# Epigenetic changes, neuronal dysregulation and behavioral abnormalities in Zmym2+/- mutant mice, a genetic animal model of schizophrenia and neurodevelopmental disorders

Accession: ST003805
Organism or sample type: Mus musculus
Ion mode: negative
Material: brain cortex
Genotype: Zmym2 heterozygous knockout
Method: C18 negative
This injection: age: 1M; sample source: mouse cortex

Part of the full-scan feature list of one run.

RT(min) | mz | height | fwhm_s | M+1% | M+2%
11.51 | 121.999 | 6.1e5 | 3 | - | -
11.51 | 537.255 | 5.6e5 | 3 | 27 | 5
11.51 | 550.244 | 3.8e5 | 3 | 24 | -
11.52 | 552.202 | 5.5e5 | 3 | 33 | 17
11.52 | 520.265 | 1.5e6 | 3 | 28 | -
11.52 | 114.934 | 6.9e5 | 3 | - | -
11.52 | 299.222 | 4.7e5 | 3 | - | -
11.55 | 89.024 | 1.0e6 | 6 | - | -
11.56 | 122.976 | 9.9e5 | 5 | - | -
11.56 | 533.301 | 3.6e5 | 4 | - | -
11.57 | 584.355 | 3.6e5 | 4 | 33 | -
11.57 | 140.986 | 3.4e5 | 6 | - | -
11.57 | 598.287 | 3.4e5 | 4 | 30 | -
11.57 | 386.112 | 3.4e5 | 4 | 34 | -
11.58 | 586.335 | 4.7e5 | 4 | 30 | -
11.58 | 592.291 | 2.6e6 | 4 | 29 | 7
11.58 | 584.319 | 1.2e6 | 4 | 27 | -
11.58 | 502.293 | 5.5e5 | 4 | - | -
11.59 | 612.259 | 2.6e6 | 4 | 37 | 9
11.59 | 625.307 | 7.8e5 | 5 | 24 | -
11.59 | 676.305 | 6.7e5 | 5 | 34 | -
11.59 | 622.332 | 6.0e5 | 4 | 33 | -
11.59 | 121.999 | 7.3e5 | 7 | - | -
11.60 | 239.067 | 1.8e6 | 4 | 11 | -
11.60 | 269.212 | 7.8e5 | 3 | 18 | -
11.62 | 590.345 | 7.0e5 | 3 | 35 | 6
11.63 | 271.227 | 3.8e5 | 4 | - | -
11.65 | 118.918 | 1.5e6 | 5 | - | -
11.68 | 118.918 | 1.6e6 | 5 | - | -
11.68 | 89.024 | 9.2e5 | 13 | - | -
11.68 | 122.976 | 8.4e5 | 4 | - | -
11.70 | 117.929 | 1.7e6 | 6 | - | -
11.71 | 295.227 | 7.7e5 | 3 | 20 | -
11.71 | 117.929 | 1.6e6 | 1 | - | -
11.72 | 583.335 | 1.0e6 | 3 | 27 | 9
11.72 | 556.316 | 4.1e5 | 3 | - | -
11.72 | 634.332 | 5.5e5 | 3 | 31 | 7
11.72 | 580.361 | 3.9e5 | 3 | 30 | 12
11.72 | 618.307 | 3.3e5 | 3 | 28 | -
11.72 | 638.275 | 3.3e5 | 3 | 33 | -
11.75 | 526.293 | 1.4e6 | 3 | 27 | 5
11.75 | 221.154 | 7.7e5 | 3 | 15 | -
11.75 | 122.976 | 8.7e5 | 2 | - | -
11.75 | 271.227 | 3.6e5 | 4 | 18 | -
11.77 | 129.976 | 5.1e5 | 10 | - | -
11.77 | 343.227 | 3.9e5 | 3 | 25 | -
11.79 | 117.929 | 1.7e6 | 6 | - | -
11.79 | 269.212 | 9.2e5 | 9 | - | -
11.79 | 122.976 | 8.2e5 | 1 | - | -
11.79 | 118.927 | 3.5e5 | 5 | - | -
11.80 | 118.918 | 1.7e6 | 9 | - | -
11.80 | 106.041 | 3.9e5 | 1 | - | -
11.81 | 122.976 | 9.0e5 | 2 | - | -
11.83 | 121.999 | 6.3e5 | 9 | - | -
11.83 | 117.929 | 1.6e6 | 2 | - | -
11.83 | 118.927 | 3.4e5 | 2 | - | -
11.84 | 241.181 | 3.7e5 | 3 | 15 | -
11.85 | 233.154 | 2.2e6 | 4 | 15 | 1
11.85 | 243.196 | 5.6e5 | 3 | 16 | -
11.87 | 112.986 | 8.8e5 | 2 | - | -
11.88 | 114.934 | 7.5e5 | 22 | - | -
11.88 | 117.929 | 1.8e6 | 3 | - | -
11.88 | 122.976 | 9.3e5 | 4 | - | -
11.88 | 438.298 | 4.3e5 | 3 | 27 | -
11.89 | 121.999 | 6.8e5 | 3 | - | -
11.89 | 271.227 | 4.8e5 | 3 | 17 | -
11.89 | 528.308 | 1.4e6 | 3 | 32 | 6
11.89 | 319.227 | 1.3e6 | 3 | 20 | -
11.90 | 578.218 | 3.7e5 | 4 | 35 | 15
11.91 | 546.280 | 9.3e5 | 3 | - | -
11.92 | 118.918 | 1.4e6 | 5 | - | -
11.92 | 140.986 | 3.3e5 | 23 | - | -
11.93 | 122.976 | 9.2e5 | 3 | - | -
11.93 | 504.270 | 5.8e5 | 3 | 24 | -
11.93 | 114.934 | 7.4e5 | 2 | - | -
11.94 | 117.929 | 1.8e6 | 5 | - | -
11.94 | 89.024 | 9.7e5 | 1 | - | -
11.96 | 89.024 | 8.4e5 | 1 | - | -
11.96 | 634.332 | 1.6e6 | 4 | 29 | 7
11.96 | 580.360 | 1.5e6 | 3 | 33 | -
11.96 | 506.324 | 1.2e6 | 3 | 27 | -
11.96 | 556.317 | 1.1e6 | 3 | 30 | 29
11.96 | 638.275 | 1.1e6 | 3 | 37 | 8
11.96 | 122.976 | 9.6e5 | 4 | - | -
11.96 | 618.307 | 9.2e5 | 3 | - | -
11.96 | 121.999 | 6.8e5 | 6 | - | -
11.96 | 651.323 | 4.0e5 | 3 | 28 | -
11.96 | 610.335 | 4.0e5 | 3 | - | -
11.96 | 702.321 | 3.3e5 | 3 | - | -
11.98 | 106.041 | 6.0e5 | 1 | - | -
12.00 | 89.024 | 8.6e5 | 3 | - | -
12.01 | 118.918 | 1.4e6 | 2 | - | -
12.01 | 89.024 | 8.9e5 | 1 | - | -
12.03 | 129.976 | 4.4e5 | 9 | - | -
12.03 | 319.227 | 1.6e6 | 3 | 21 | 2
12.04 | 269.212 | 5.7e5 | 5 | 21 | -
12.05 | 89.024 | 8.3e5 | 2 | - | -
12.05 | 118.918 | 1.6e6 | 3 | - | -
12.05 | 112.986 | 9.5e5 | 8 | - | -
12.05 | 118.927 | 3.6e5 | 17 | - | -
12.07 | 118.918 | 1.6e6 | 11 | - | -
12.07 | 122.976 | 8.6e5 | 4 | - | -
12.07 | 89.024 | 8.3e5 | 2 | - | -
12.09 | 271.227 | 4.0e5 | 4 | 18 | -
12.10 | 89.024 | 8.2e5 | 1 | - | -
12.10 | 122.976 | 8.6e5 | 3 | - | -
12.12 | 89.024 | 8.4e5 | 1 | - | -
12.15 | 106.005 | 4.3e5 | 116 | - | -
12.15 | 118.927 | 3.7e5 | 6 | - | -
12.15 | 122.976 | 8.0e5 | 1 | - | -
12.15 | 616.361 | 5.1e5 | 3 | 38 | 10
12.16 | 89.024 | 8.8e5 | 5 | - | -
12.16 | 269.212 | 6.3e5 | 4 | 19 | -
12.16 | 106.041 | 4.9e5 | 2 | - | -
12.19 | 319.227 | 6.6e5 | 3 | 21 | -
12.21 | 466.293 | 7.4e5 | 3 | 26 | 6
12.25 | 89.024 | 8.7e5 | 5 | - | -
12.26 | 118.918 | 1.5e6 | 15 | - | -
12.26 | 122.976 | 9.0e5 | 7 | - | -
12.26 | 106.005 | 4.4e5 | 4 | - | -
12.26 | 118.927 | 4.0e5 | 5 | - | -
12.27 | 106.041 | 3.3e5 | 1 | - | -
12.28 | 554.345 | 1.2e6 | 3 | 29 | 6
12.28 | 277.144 | 7.3e5 | 3 | 18 | -
12.33 | 89.024 | 8.2e5 | 4 | - | -
12.33 | 592.361 | 5.3e5 | 4 | 35 | -
12.33 | 121.999 | 7.3e5 | 21 | - | -
12.33 | 269.212 | 6.8e5 | 4 | 17 | -
12.34 | 319.227 | 3.6e5 | 3 | 21 | -
12.35 | 271.228 | 4.6e5 | 3 | - | -
12.36 | 129.976 | 4.9e5 | 26 | - | -
12.36 | 106.041 | 4.8e5 | 1 | - | -
12.36 | 106.005 | 4.2e5 | 7 | - | -
12.36 | 118.927 | 3.8e5 | 3 | - | -
12.38 | 122.976 | 7.7e5 | 2 | - | -
12.38 | 122.000 | 6.9e5 | 2 | - | -
12.41 | 122.976 | 8.7e5 | 4 | - | -
12.41 | 106.005 | 4.3e5 | 3 | - | -
12.41 | 297.243 | 3.7e5 | 6 | 20 | -
12.42 | 89.024 | 8.3e5 | 5 | - | -
12.42 | 118.927 | 4.0e5 | 6 | 6 | -
12.45 | 106.041 | 7.1e5 | 1 | - | -
12.47 | 447.134 | 4.4e5 | 9 | 27 | -
12.48 | 117.929 | 2.0e6 | 31 | - | -
12.48 | 122.976 | 8.1e5 | 1 | - | -
12.48 | 762.507 | 4.6e5 | 117 | - | -
12.49 | 106.005 | 4.8e5 | 8 | - | -
12.50 | 118.927 | 4.1e5 | 8 | - | -
12.52 | 106.041 | 1.3e6 | 1 | - | -
12.54 | 106.041 | 6.3e5 | 1 | - | -
12.54 | 122.976 | 8.1e5 | 2 | - | -
12.56 | 199.170 | 9.9e5 | 3 | 13 | -
12.57 | 269.212 | 7.1e5 | 4 | 18 | -
12.57 | 106.041 | 4.5e5 | 1 | - | -
12.58 | 122.976 | 8.3e5 | 1 | - | -
12.58 | 118.918 | 1.3e6 | 3 | - | -
12.61 | 122.976 | 8.8e5 | 1 | 3 | -
12.61 | 828.569 | 3.8e5 | 112 | - | -
12.61 | 89.024 | 8.5e5 | 2 | - | -
12.62 | 106.041 | 4.5e5 | 1 | - | -
12.62 | 129.976 | 4.3e5 | 5 | - | -
12.62 | 118.927 | 4.2e5 | 6 | - | -
12.66 | 106.005 | 5.0e5 | 7 | - | -
12.66 | 548.296 | 4.0e5 | 3 | 24 | -
12.66 | 165.040 | 5.5e5 | 3 | 6 | 5
12.67 | 89.024 | 8.1e5 | 7 | - | -
12.67 | 122.976 | 8.6e5 | 4 | - | -
12.68 | 129.976 | 4.3e5 | 3 | - | -
12.69 | 106.041 | 1.1e6 | 2 | 4 | -
12.71 | 585.351 | 4.4e5 | 4 | 32 | 8
12.72 | 118.927 | 3.9e5 | 3 | - | -
12.72 | 106.005 | 4.8e5 | 5 | - | -
12.73 | 383.291 | 3.6e5 | 3 | 26 | -
12.75 | 118.918 | 1.1e6 | 3 | - | -
12.75 | 106.041 | 3.4e5 | 1 | - | -
12.77 | 89.024 | 8.0e5 | 3 | - | -
12.79 | 106.005 | 4.5e5 | 2 | - | -
12.81 | 118.927 | 4.3e5 | 8 | - | -
12.82 | 118.918 | 1.1e6 | 5 | - | -
12.82 | 89.024 | 8.9e5 | 3 | - | -
12.83 | 106.041 | 7.1e5 | 1 | - | -
12.84 | 122.976 | 8.9e5 | 5 | - | -
12.84 | 106.041 | 7.3e5 | 1 | - | -
12.84 | 129.976 | 4.5e5 | 15 | - | -
12.86 | 299.259 | 2.3e6 | 3 | 19 | 3
12.86 | 114.934 | 9.3e5 | 20 | - | -
12.87 | 117.929 | 2.1e6 | 25 | - | -
12.87 | 826.560 | 1.8e6 | 128 | - | -
12.87 | 112.986 | 1.1e6 | 11 | - | -
12.87 | 106.005 | 5.0e5 | 4 | - | -
12.87 | 106.041 | 9.9e5 | 2 | - | -
12.87 | 89.024 | 8.3e5 | 3 | - | -
12.88 | 122.976 | 9.0e5 | 3 | - | -
12.89 | 269.212 | 6.9e5 | 3 | 18 | -
12.92 | 580.233 | 9.1e5 | 3 | 37 | 11
12.92 | 565.286 | 6.7e5 | 3 | 29 | 7
12.92 | 549.299 | 4.8e5 | 3 | - | -
12.92 | 578.275 | 3.9e5 | 3 | 28 | -
12.93 | 122.976 | 9.7e5 | 5 | 3 | -
12.94 | 548.296 | 1.7e6 | 3 | - | -
